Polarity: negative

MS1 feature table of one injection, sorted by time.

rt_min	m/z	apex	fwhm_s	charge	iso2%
8.91	151.879	1.0e1	4	-	-
8.92	168.834	1.4e1	6	-	-
8.94	647.009	1.9e1	5	-	-
8.94	101.941	1.3e1	5	-	-
8.94	159.871	1.1e1	4	-	-
8.95	405.257	1.4e1	5	-	-
8.95	125.933	8.7e0	4	-	-
8.95	123.908	5.1e0	6	-	-
8.96	520.050	2.5e1	6	-	-
8.96	648.037	9.1e0	3	-	-
8.96	531.084	4.7e1	4	1	-
8.96	195.815	2.9e1	7	-	-
8.96	173.874	1.5e1	9	-	-
8.96	143.868	1.2e1	5	-	-
8.96	135.895	1.2e1	3	-	-
8.96	179.834	7.1e0	5	-	-
8.96	217.854	6.1e0	4	-	-
8.97	197.809	3.7e1	6	-	-
8.97	117.929	2.1e1	4	-	-
8.97	174.875	1.0e1	7	-	-
8.97	207.836	9.1e0	3	-	-
8.98	118.992	9.7e0	8	-	-
9.00	117.923	2.0e1	5	-	-
9.00	112.984	9.1e0	5	-	-
9.01	102.950	2.3e1	15	-	-
9.01	556.011	1.0e1	9	-	-
9.01	190.922	4.1e0	5	-	-
9.03	172.831	1.9e1	8	-	-
9.03	201.801	6.1e0	11	-	-
9.04	134.897	2.0e1	5	-	-
9.04	161.859	1.8e1	7	-	-
9.04	103.917	1.3e1	7	-	-
9.04	143.863	1.2e1	5	-	-
9.04	114.935	9.4e0	3	-	-
9.04	125.935	9.1e0	4	-	-
9.04	528.080	8.5e0	4	-	-
9.05	103.921	1.4e1	13	-	-
9.05	135.901	1.1e1	3	-	-
9.06	115.919	4.1e1	16	-	-
9.07	197.805	3.4e1	4	-	-
9.07	218.862	7.8e0	3	-	-
9.08	170.832	1.8e1	4	-	-
9.08	159.866	1.3e1	4	-	-
9.08	144.924	1.2e1	3	-	-
9.08	164.835	1.1e1	4	-	-
9.08	447.133	9.9e0	6	-	-
9.08	126.882	7.1e0	6	-	-
9.09	136.890	1.2e1	7	-	-
9.09	122.897	6.6e0	5	-	-
9.09	206.824	4.1e0	5	-	-
9.10	531.093	3.0e1	3	-	-
9.10	125.930	1.2e1	5	-	-
9.10	118.992	8.7e0	5	-	-
9.11	172.830	2.2e1	6	-	-
9.11	221.153	1.8e1	3	-	-
9.11	135.902	1.2e1	3	-	-
9.11	101.939	8.1e0	6	-	-
9.11	179.839	7.1e0	8	-	-
9.11	581.061	4.1e0	4	-	-
9.12	137.008	4.1e1	47	-	-
9.12	510.024	1.3e1	7	-	-
9.13	183.017	1.4e1	10	-	-
9.14	195.808	2.2e1	4	-	-
9.14	221.146	1.2e1	4	-	-
9.15	532.101	8.1e0	4	-	-
9.16	162.839	3.4e1	8	-	-
9.16	161.858	1.9e1	4	-	-
9.16	532.092	6.1e0	8	-	-
9.17	160.844	3.4e1	7	-	-
9.17	134.985	1.2e1	5	-	-
9.17	114.934	1.1e1	5	-	-
9.17	122.891	8.1e0	2	-	-
9.18	143.863	1.1e1	4	-	-
9.18	188.848	5.1e0	5	-	-
9.18	152.902	5.1e0	5	-	-
9.18	405.268	1.8e1	7	-	-
9.18	159.870	1.3e1	6	-	-
9.18	168.841	1.2e1	5	-	-
9.19	118.994	7.1e0	4	-	-
9.20	101.935	1.4e1	3	-	-
9.20	162.987	1.2e1	5	-	-
9.21	199.805	1.4e1	6	-	-
9.22	531.090	2.7e1	6	-	-
9.22	160.839	2.2e1	3	-	-
9.23	195.812	2.5e1	4	-	-
9.23	179.842	1.1e1	4	-	-
9.23	117.927	2.4e1	12	-	-
9.23	125.929	1.0e1	4	-	-
9.23	174.871	9.7e0	4	-	-
9.23	165.852	6.1e0	5	-	-
9.23	104.926	4.1e0	5	-	-
9.24	178.981	1.0e1	8	-	-
9.25	127.871	3.6e1	22	1	-
9.25	103.919	1.3e1	14	-	-
9.25	178.875	5.9e0	4	-	-
9.26	492.082	4.1e0	4	-	-
9.27	236.104	1.5e1	6	-	-
9.27	173.872	1.3e1	5	-	-
9.27	183.013	1.2e1	7	-	-
9.27	153.871	1.0e1	5	-	-
9.29	531.095	2.8e1	5	-	-
9.29	511.115	7.5e0	4	-	-
9.30	136.893	1.5e1	3	-	-
9.30	207.834	1.2e1	5	-	-
9.30	177.845	1.2e1	6	-	-
9.30	528.083	8.1e0	5	-	-
9.31	160.843	3.5e1	24	-	-
9.31	510.029	1.1e1	5	-	-
9.31	145.933	1.0e1	7	-	-
9.33	135.896	9.3e0	3	-	-
9.33	262.856	9.0e0	4	-	-
9.33	151.876	8.1e0	8	-	-
9.34	146.943	1.4e1	9	-	-
9.34	188.849	7.1e0	4	-	-
9.34	195.812	2.9e1	10	-	-
9.34	117.930	2.5e1	12	-	-
9.34	168.837	1.4e1	9	-	-
9.35	183.017	1.6e1	3	-	-
9.35	205.840	1.0e1	8	-	-
9.36	179.840	9.1e0	4	-	-
9.36	485.269	4.1e0	3	-	-
9.37	153.875	9.1e0	4	-	-
9.37	180.863	5.1e0	6	-	-
9.38	164.838	1.4e1	7	-	-
9.39	100.930	2.4e1	6	-	-
9.39	122.894	1.1e1	6	-	-
9.39	221.157	1.0e1	6	-	-
9.40	134.986	1.2e1	11	-	-
9.40	174.834	9.8e0	3	-	-
9.41	405.274	2.2e1	3	-	-
9.41	183.010	1.9e1	4	-	-
9.41	199.801	1.9e1	4	-	-
9.41	161.868	1.1e1	5	-	-
9.43	197.807	3.8e1	22	-	-
9.43	102.948	3.1e1	20	-	-
9.43	162.841	2.8e1	5	-	-
9.43	177.845	8.1e0	4	-	-
9.44	136.891	8.1e0	4	-	-
9.45	125.874	4.6e1	15	-	-
9.45	368.974	3.3e1	11	-	-
9.45	293.176	1.1e1	6	-	-
9.45	112.984	7.1e0	16	-	-
9.45	134.893	2.0e1	13	-	-
9.45	151.877	7.9e0	3	-	-
9.47	207.836	1.1e1	7	-	-
9.48	115.920	4.3e1	17	-	-
9.48	125.928	1.3e1	6	-	-
9.49	127.868	2.4e1	5	-	-
9.49	236.103	2.0e1	7	-	-
9.49	217.862	6.1e0	7	-	-
9.50	170.833	2.3e1	13	-	-
9.50	101.936	1.1e1	6	-	-
9.51	144.919	6.8e0	11	-	-
9.51	206.970	1.6e1	8	-	-
9.51	143.861	1.1e1	4	-	-
9.51	171.871	7.9e0	4	-	-
9.52	118.929	8.1e0	16	-	-
9.52	143.867	7.9e0	5	-	-
9.53	117.926	2.2e1	2	-	-
9.53	199.801	1.5e1	5	-	-
9.53	406.277	7.1e0	5	-	-
9.54	207.830	1.5e1	5	-	-
9.55	164.842	1.3e1	8	-	-
9.55	136.888	9.1e0	6	-	-
9.55	112.985	8.1e0	2	-	-
9.56	205.837	1.2e1	6	-	-
9.56	153.869	1.1e1	6	-	-
9.57	141.868	1.6e1	13	-	-
9.57	103.920	1.2e1	8	-	-
9.58	172.831	1.3e1	7	-	-
9.58	101.939	6.2e0	4	-	-
9.59	127.868	2.5e1	4	-	-
9.60	405.264	2.5e1	3	-	-
9.62	151.879	1.0e1	5	-	-
9.62	112.979	5.7e0	5	-	-
9.62	118.993	4.8e0	5	-	-
9.63	117.927	2.7e1	8	-	-
9.64	197.807	3.3e1	6	-	-
9.64	199.805	1.8e1	4	-	-
9.64	146.938	1.2e1	6	-	-
9.64	178.975	1.2e1	5	-	-
9.64	174.876	1.0e1	5	-	-
9.65	103.922	1.3e1	4	-	-
9.66	170.833	1.9e1	4	-	-
9.66	183.019	1.2e1	5	-	-
9.67	160.845	3.0e1	4	-	-
9.67	187.859	7.1e0	4	-	-
9.67	218.871	5.8e0	4	-	-
9.67	175.847	3.0e0	5	-	-
9.69	117.931	2.3e1	4	-	-
9.69	168.835	1.4e1	13	-	-
9.69	134.987	8.3e0	4	-	-
9.69	203.846	4.1e0	4	-	-
9.70	272.783	8.0e0	4	-	-
9.70	179.841	7.1e0	7	-	-
9.71	125.873	4.3e1	4	1	-
9.71	114.933	1.4e1	5	-	-
9.71	101.943	6.9e0	5	-	-
9.72	100.933	2.3e1	13	-	-
9.72	199.807	1.8e1	5	-	-
